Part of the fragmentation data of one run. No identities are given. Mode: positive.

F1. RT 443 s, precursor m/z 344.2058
125.096(100)
148.120(63)
342.208(53)
93.073(34)
165.093(27)
109.101(27)
255.214(22)
163.039(21)

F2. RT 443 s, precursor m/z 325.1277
265.123(100)
151.076(77)
262.098(26)
234.105(24)
279.100(18)
266.130(17)
136.056(15)
293.121(14)
310.120(14)
250.100(13)
294.126(13)
187.073(13)
235.106(12)
161.059(12)

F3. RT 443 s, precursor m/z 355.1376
151.076(100)
175.076(37)
265.123(31)
161.059(22)
187.076(18)
306.122(14)
293.113(13)
152.079(13)
136.052(10)
294.125(9)
133.064(9)
199.078(8)
262.098(8)
266.127(8)

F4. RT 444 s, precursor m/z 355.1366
151.076(100)
175.076(26)
265.124(25)
161.060(18)
187.076(15)
293.114(13)
136.050(11)
306.124(10)
199.075(8)
325.144(8)
133.066(8)
152.079(8)
294.125(7)
291.100(6)

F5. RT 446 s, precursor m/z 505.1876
293.120(100)
325.145(76)
151.074(64)
265.121(60)
161.060(47)
189.088(28)
187.076(27)
165.094(25)
327.166(25)
299.120(24)
163.072(24)
294.123(20)
326.149(18)
295.134(17)

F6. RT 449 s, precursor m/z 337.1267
148.112(100)
188.069(42)
151.077(35)
146.061(34)
175.077(26)
149.115(18)
306.123(14)
291.103(14)
160.050(13)
177.056(11)
199.078(10)
275.096(10)
136.056(9)
305.120(9)

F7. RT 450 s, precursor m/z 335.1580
148.112(100)
188.071(44)
146.060(37)
149.115(12)
189.073(8)
144.082(8)
118.065(6)
151.077(5)
206.115(4)
170.063(3)
291.101(3)
306.127(3)
147.062(2)
175.081(2)

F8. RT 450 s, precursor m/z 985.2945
293.102(100)
294.104(16)
131.049(10)
311.110(3)
475.160(3)
275.091(3)
183.064(3)
476.187(2)

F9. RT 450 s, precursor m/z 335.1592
148.112(100)
188.070(43)
146.060(28)
149.115(12)
144.082(6)
189.072(5)
206.116(5)
118.066(3)
151.077(3)
147.063(3)
170.060(2)

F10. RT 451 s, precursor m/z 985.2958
293.101(100)
294.106(16)
131.050(10)
311.112(4)
475.160(3)
275.088(3)
183.066(2)

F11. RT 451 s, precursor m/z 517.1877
151.075(100)
175.076(74)
325.146(40)
337.141(35)
199.076(18)
85.027(16)
326.150(16)
152.083(16)
161.061(14)
306.131(14)
177.090(13)
293.117(12)
305.122(11)
310.119(11)

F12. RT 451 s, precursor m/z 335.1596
148.112(100)
188.070(45)
146.061(29)
149.114(9)
144.081(8)
189.075(6)
147.064(4)
206.117(4)
170.058(3)
118.069(2)

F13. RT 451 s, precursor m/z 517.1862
151.077(100)
175.077(59)
325.142(44)
337.143(25)
326.146(17)
85.027(17)
177.091(16)
199.074(14)
161.059(13)
306.126(13)
187.076(11)
293.117(10)
310.138(10)
305.116(10)

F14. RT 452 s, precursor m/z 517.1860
151.075(100)
175.076(51)
325.146(38)
337.141(33)
152.080(17)
305.118(14)
187.080(12)
177.090(12)
293.120(12)
338.142(11)
306.123(10)
199.076(9)
176.079(9)
85.029(8)

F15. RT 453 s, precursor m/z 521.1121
317.066(100)
318.069(26)
187.060(21)
127.038(15)
109.030(10)
177.054(7)
99.049(6)
97.028(6)
271.116(5)
81.031(5)
85.029(5)
145.051(5)
131.054(5)
175.073(5)

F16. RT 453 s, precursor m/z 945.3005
133.066(100)
293.099(83)
151.074(60)
313.129(19)
294.109(15)
311.111(13)
169.087(11)
131.048(10)
134.070(9)
152.078(8)
443.167(7)
475.154(6)
291.138(6)
275.202(5)

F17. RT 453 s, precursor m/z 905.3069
133.065(100)
151.075(88)
313.131(25)
291.128(12)
152.079(11)
134.068(8)
331.134(8)
169.092(7)
585.253(5)
331.186(5)
123.076(5)
475.240(5)
481.194(5)
547.318(5)

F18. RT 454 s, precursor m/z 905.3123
133.064(100)
151.076(99)
313.127(27)
291.119(11)
152.074(11)
169.086(10)
331.135(8)
134.068(6)
453.170(6)
283.127(5)
314.125(4)
123.083(4)
105.072(3)
295.119(3)

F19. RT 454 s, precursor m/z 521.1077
317.064(100)
318.071(32)
127.039(26)
109.028(19)
187.060(16)
177.058(12)
69.035(8)
85.027(7)
145.048(7)
151.073(7)
317.221(5)
359.712(5)
81.035(5)
99.062(5)

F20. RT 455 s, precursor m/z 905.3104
151.076(100)
133.065(97)
313.128(26)
169.087(16)
134.066(13)
152.078(12)
331.136(10)
291.127(7)
295.116(5)
463.192(5)
292.124(5)
314.133(4)
481.220(4)
332.141(4)

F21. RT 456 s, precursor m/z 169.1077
81.070(100)
79.055(42)
67.054(28)
95.085(26)
93.071(13)
65.040(11)
71.048(7)
82.072(7)
91.053(6)
95.122(6)
69.069(5)
80.057(5)
140.143(4)
107.087(4)

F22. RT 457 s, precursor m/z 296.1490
148.113(100)
131.050(25)
107.050(22)
103.055(20)
149.112(11)
132.053(11)
105.072(8)
79.054(8)
149.059(7)
161.124(6)
121.064(5)
205.108(5)
149.184(5)
104.056(4)

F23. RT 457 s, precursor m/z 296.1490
148.112(100)
107.049(31)
131.049(28)
103.055(26)
149.115(16)
79.055(10)
132.051(8)
149.058(6)
161.125(4)
146.095(4)
93.071(4)
104.055(3)
205.105(3)
108.049(3)

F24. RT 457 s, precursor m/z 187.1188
81.070(100)
95.087(40)
67.054(25)
71.048(17)
79.054(15)
94.075(11)
95.051(11)
123.114(11)
105.071(10)
93.069(6)
69.069(5)
95.133(5)

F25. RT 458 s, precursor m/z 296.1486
148.112(100)
103.055(34)
107.049(32)
131.051(26)
79.055(14)
149.115(12)
105.071(6)
205.106(5)
161.123(5)
108.054(4)
149.059(4)
104.062(3)
77.036(3)
121.063(3)

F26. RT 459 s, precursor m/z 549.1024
301.070(100)
302.075(20)
303.084(10)
285.302(6)
177.048(5)

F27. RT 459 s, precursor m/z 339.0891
177.056(100)
145.031(29)
178.054(11)
97.028(10)
81.033(8)
137.055(7)
69.034(5)
150.141(5)
127.039(5)
146.030(5)
81.069(4)
292.091(4)
91.051(4)
277.133(4)

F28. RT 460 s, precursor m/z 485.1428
177.055(100)
85.027(43)
71.048(26)
178.055(12)
129.056(12)
339.116(9)
179.067(9)
430.346(7)
86.033(5)
216.171(5)

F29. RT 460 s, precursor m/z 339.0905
177.055(100)
145.029(28)
178.058(17)
97.029(8)
137.065(7)
117.032(6)
189.120(4)
146.034(3)
149.063(3)
85.029(3)
148.111(3)
279.116(3)
291.133(3)

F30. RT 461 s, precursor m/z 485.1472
177.055(100)
85.027(36)
71.049(17)
129.055(16)
339.103(11)
178.057(10)
147.065(9)
137.060(4)
323.109(4)
195.062(4)
295.227(3)
179.060(3)
466.229(3)
411.847(3)

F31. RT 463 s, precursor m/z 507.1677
177.057(100)
339.115(18)
178.053(15)
167.070(5)
321.088(5)
145.025(5)

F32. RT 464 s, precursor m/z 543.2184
177.056(100)
178.057(17)
339.113(17)
187.135(8)
188.157(6)
117.036(4)
145.026(4)
81.068(4)
321.084(4)
228.129(4)
410.288(4)
340.144(3)
353.204(3)

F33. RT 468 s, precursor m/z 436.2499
436.269(100)
436.399(10)

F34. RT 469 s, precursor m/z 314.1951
148.113(100)
121.103(20)
137.099(18)
149.105(13)
95.085(9)
105.072(9)
111.082(9)
167.111(7)
302.064(6)
164.095(5)
277.149(5)
169.094(5)

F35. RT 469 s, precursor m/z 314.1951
148.112(100)
137.097(22)
149.112(17)
121.102(15)
93.071(13)
167.105(10)
131.085(9)
95.086(5)
122.101(5)
111.084(5)
138.100(4)

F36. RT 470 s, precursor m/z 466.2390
298.179(100)
146.105(43)
186.083(42)

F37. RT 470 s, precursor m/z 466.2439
298.181(100)
406.208(70)

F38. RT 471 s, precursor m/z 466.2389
298.182(100)
151.090(38)
258.148(34)

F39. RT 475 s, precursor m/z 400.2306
233.140(100)
234.151(74)
344.170(66)
383.236(62)
109.063(59)

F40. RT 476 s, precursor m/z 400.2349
233.148(100)
146.060(63)

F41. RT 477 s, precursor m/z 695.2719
291.085(100)
167.035(99)
177.056(72)
309.099(35)
207.137(27)
97.029(23)
341.141(18)
292.093(15)
245.084(12)
178.058(11)
168.037(9)
293.109(8)
310.101(8)
273.118(7)

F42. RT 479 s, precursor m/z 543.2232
177.056(100)
339.111(13)
178.060(10)
321.093(3)
145.034(3)
322.098(3)
195.059(2)
340.109(2)
431.227(2)

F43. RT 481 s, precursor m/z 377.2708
69.070(100)
153.127(100)
171.138(90)
143.144(61)
125.132(42)
83.085(34)
135.118(20)
172.141(15)
95.085(14)
189.149(11)
154.134(9)
84.092(7)
70.074(7)
97.067(7)

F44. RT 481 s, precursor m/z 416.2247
398.224(100)
151.037(83)
399.236(74)
414.233(72)
121.104(65)
248.177(50)
179.070(47)
247.150(42)
249.100(41)

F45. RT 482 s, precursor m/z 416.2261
398.225(100)
414.221(43)
151.039(42)
370.226(31)
399.226(31)
310.270(26)
247.105(20)
341.166(20)
408.261(19)
398.315(19)

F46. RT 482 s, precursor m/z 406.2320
188.108(100)
131.049(23)
189.114(12)
202.119(12)
389.229(6)
388.233(6)
132.052(5)
112.114(4)
72.080(4)
259.184(4)
276.214(4)
129.136(3)
187.120(3)
103.061(3)

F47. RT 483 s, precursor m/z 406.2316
188.108(100)
131.050(19)
202.124(9)
189.114(8)
258.194(5)
259.180(3)
276.223(3)
276.207(3)
132.053(2)
203.127(2)
388.235(2)

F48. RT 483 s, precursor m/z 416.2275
398.235(100)
414.229(69)
399.235(41)
248.164(30)
247.161(24)
246.150(23)
370.237(19)
341.152(18)
399.279(18)
324.202(17)
213.068(16)
316.185(16)

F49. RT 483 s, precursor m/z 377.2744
153.128(100)
69.070(86)
171.137(75)
125.134(47)
143.145(42)
83.087(29)
135.115(24)
189.154(13)
172.143(12)
81.069(10)
97.101(10)
154.128(9)
109.103(8)
95.087(7)

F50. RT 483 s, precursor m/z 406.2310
188.108(100)
131.050(26)
189.113(16)
202.123(11)
187.127(4)
258.194(4)
259.186(3)
390.228(3)
112.115(3)
389.231(3)
276.207(2)
129.140(2)
203.125(2)

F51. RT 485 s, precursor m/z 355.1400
151.076(100)
175.076(38)
265.122(34)
161.059(20)
293.114(16)
187.079(13)
325.137(12)
152.080(11)
294.124(10)
306.129(10)
136.052(10)
199.077(9)
291.098(9)
133.065(8)

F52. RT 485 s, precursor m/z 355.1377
151.076(100)
175.074(32)
265.122(29)
187.074(19)
161.060(18)
293.119(13)
306.123(11)
152.081(11)
262.095(10)
136.049(10)
294.123(9)
291.101(9)
133.066(8)
199.079(8)

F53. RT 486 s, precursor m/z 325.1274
265.123(100)
151.074(74)
234.103(34)
187.075(27)
266.129(24)
262.096(19)
161.060(18)
293.115(15)
294.134(15)
250.099(14)
279.102(12)
281.121(11)
233.096(11)
219.084(10)

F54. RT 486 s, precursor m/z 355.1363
151.076(100)
265.122(27)
175.075(26)
161.059(18)
306.124(14)
325.145(11)
187.079(11)
152.079(11)
136.051(10)
294.125(10)
293.116(10)
199.077(9)
277.118(8)
262.098(7)

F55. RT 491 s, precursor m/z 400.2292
398.230(100)
233.141(39)
314.205(14)
139.068(13)

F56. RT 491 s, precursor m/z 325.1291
265.124(100)
151.075(89)
187.078(35)
266.124(32)
262.099(32)
234.102(30)
161.061(26)
293.122(23)
136.054(19)
294.124(19)
279.106(19)
233.097(18)
295.093(18)
137.058(17)

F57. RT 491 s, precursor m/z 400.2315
398.229(100)
233.142(91)
298.165(26)
110.102(22)
391.710(20)
234.142(19)
314.219(19)
394.922(17)
161.125(17)

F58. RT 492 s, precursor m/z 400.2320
398.233(100)
233.143(32)
147.102(11)
314.214(8)
398.393(7)
115.048(7)
234.142(7)

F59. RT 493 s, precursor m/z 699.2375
177.055(100)
339.103(32)
219.101(20)
178.060(12)
195.065(10)
291.080(7)
345.180(7)
247.088(6)
167.033(5)

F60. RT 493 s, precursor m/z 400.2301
398.234(100)
233.139(30)
234.145(13)
314.213(9)
87.040(9)
147.100(7)

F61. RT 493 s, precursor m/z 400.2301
398.233(100)
233.146(18)
234.143(16)
314.216(12)
298.179(9)
147.113(8)
398.351(5)
382.150(5)

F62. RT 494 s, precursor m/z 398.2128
233.139(100)
314.217(72)
298.177(65)
234.148(44)
299.175(44)
147.103(30)

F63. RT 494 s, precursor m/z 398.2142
233.151(100)
298.182(71)
146.097(58)
248.187(41)
370.242(41)
314.224(36)
166.088(34)
325.267(32)
105.026(28)

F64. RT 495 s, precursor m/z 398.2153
233.138(100)
298.178(62)
370.232(34)
327.165(28)
121.114(25)
247.190(24)

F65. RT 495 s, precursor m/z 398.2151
233.140(100)
298.176(95)
301.172(70)
314.223(67)
370.236(64)

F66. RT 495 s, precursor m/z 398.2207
233.140(100)
146.097(96)
298.183(80)
320.080(50)
370.270(43)
333.231(41)
308.117(38)
370.215(36)
101.053(35)

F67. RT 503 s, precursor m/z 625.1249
177.054(100)
339.108(23)
287.060(16)
178.059(11)
321.097(8)
159.136(4)
340.105(4)
322.116(4)
163.053(4)
357.323(4)
121.104(4)

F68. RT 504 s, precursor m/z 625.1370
177.055(100)
287.054(23)
178.058(21)
321.095(15)
339.114(12)
167.026(6)
145.036(6)
166.072(4)
325.278(4)
354.096(4)
175.155(4)
446.274(4)

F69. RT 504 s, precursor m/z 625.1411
177.054(100)
339.108(20)
287.052(18)
178.057(12)
339.169(5)
321.095(5)
249.070(4)
305.770(4)
339.256(4)
292.081(4)
97.031(3)
145.029(3)
328.690(3)
286.175(3)

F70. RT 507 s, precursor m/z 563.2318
177.055(100)
178.060(17)
339.113(14)
321.099(6)
145.028(5)
183.919(4)
227.154(3)
474.777(3)

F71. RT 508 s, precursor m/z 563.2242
177.055(100)
339.105(13)
178.058(12)
321.096(6)
195.065(5)
207.139(3)
321.137(3)
177.125(3)
227.164(3)
228.177(3)
145.032(3)
335.141(2)
340.102(2)

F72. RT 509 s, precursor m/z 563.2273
177.056(100)
339.105(22)
178.054(12)
321.089(8)
161.142(4)
180.068(3)
175.121(3)
340.097(3)
137.146(3)

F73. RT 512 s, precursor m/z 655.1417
177.055(100)
317.071(17)
339.102(11)
178.060(11)
321.107(9)
528.752(6)
317.131(6)
178.099(6)
318.061(5)
339.251(5)

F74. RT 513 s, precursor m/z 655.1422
177.056(100)
317.073(20)
339.101(17)
178.061(14)
321.093(9)
339.144(7)
340.103(6)
458.219(5)

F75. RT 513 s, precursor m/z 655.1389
177.055(100)
317.066(22)
339.109(18)
178.056(13)
321.102(10)
318.072(5)
653.364(4)

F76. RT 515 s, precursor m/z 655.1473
177.055(100)
339.106(16)
317.074(13)
178.059(13)
321.101(9)
563.531(5)
318.060(5)
145.030(5)
81.043(4)
195.066(4)

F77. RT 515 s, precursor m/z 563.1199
315.085(100)
177.055(34)
316.091(18)
339.119(9)
317.098(8)
477.132(6)
357.199(5)
159.142(5)
353.241(5)

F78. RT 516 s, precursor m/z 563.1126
315.085(100)
177.054(25)
316.095(15)
151.071(7)
262.203(5)
321.093(5)

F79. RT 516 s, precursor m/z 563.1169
315.086(100)
316.092(28)
177.055(14)
153.031(4)
316.182(4)
163.045(4)
445.168(3)
227.162(3)
369.103(3)

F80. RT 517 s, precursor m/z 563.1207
315.084(100)
316.093(26)
177.056(19)
317.112(6)
227.160(4)
209.154(3)
339.112(3)
477.146(3)
85.030(3)
317.064(3)

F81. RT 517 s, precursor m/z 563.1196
315.086(100)
316.097(18)
177.057(16)
563.127(8)
317.099(7)
339.113(6)
477.128(4)
209.157(4)
561.332(3)

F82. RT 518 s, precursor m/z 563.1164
315.086(100)
316.090(14)
177.057(11)
317.110(4)
339.108(4)
195.055(3)
227.162(3)
464.291(3)

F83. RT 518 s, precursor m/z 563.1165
315.089(100)
177.055(22)
316.092(12)
317.096(5)
421.748(4)
382.996(3)

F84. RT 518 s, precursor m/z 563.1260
315.087(100)
316.091(22)
177.053(19)
563.123(10)
145.056(5)
450.252(4)
172.110(3)
339.114(3)
343.269(3)

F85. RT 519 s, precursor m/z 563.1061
315.086(100)
316.094(19)
177.056(18)
317.091(7)
477.125(5)
478.128(4)
125.093(4)
227.149(4)
415.136(3)

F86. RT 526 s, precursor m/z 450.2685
432.259(100)
448.267(36)
67.063(28)
114.072(27)
386.255(26)
431.204(24)

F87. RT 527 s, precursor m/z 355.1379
151.075(100)
265.120(36)
175.077(22)
306.122(21)
161.059(18)
294.117(18)
172.054(17)
136.051(12)
187.084(12)
246.102(12)
293.114(12)
305.126(12)
199.073(11)
310.121(10)

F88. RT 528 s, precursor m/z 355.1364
151.076(100)
175.077(40)
265.117(33)
187.078(20)
136.048(20)
161.059(18)
133.063(15)
293.114(13)
306.120(13)
294.131(12)
233.100(11)
199.072(10)
262.101(10)
152.078(9)

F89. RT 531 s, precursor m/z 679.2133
177.056(100)
175.075(34)
137.059(14)
339.119(11)
323.123(10)
325.144(8)
178.059(8)
311.123(7)
321.087(7)
163.078(6)
176.079(6)
312.123(5)
292.112(4)
151.072(3)

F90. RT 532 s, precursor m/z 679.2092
177.053(100)
175.078(27)
137.060(20)
178.058(12)
323.131(11)
339.115(11)
163.076(6)
145.030(6)
291.104(6)
311.126(5)
325.143(5)
321.098(5)
324.132(4)
176.079(4)

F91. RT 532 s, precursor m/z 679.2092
177.056(100)
175.079(23)
137.058(19)
323.123(17)
178.058(12)
339.110(10)
291.101(6)
163.079(6)
321.087(5)
325.134(5)
195.071(4)
324.157(4)
312.121(4)
311.201(4)

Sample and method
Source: Eremophila arachnoides
Mass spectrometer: micrOTOF-Q II
Preparation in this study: Leaf material extracted (weight normalised), 50% acetonitrile extract, LC-MS/MS on micrOTOF-Q II, used for feature-based molecular networking.
Setting: eremean
Material: leaf extract
Phylogenetic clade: h3
Project: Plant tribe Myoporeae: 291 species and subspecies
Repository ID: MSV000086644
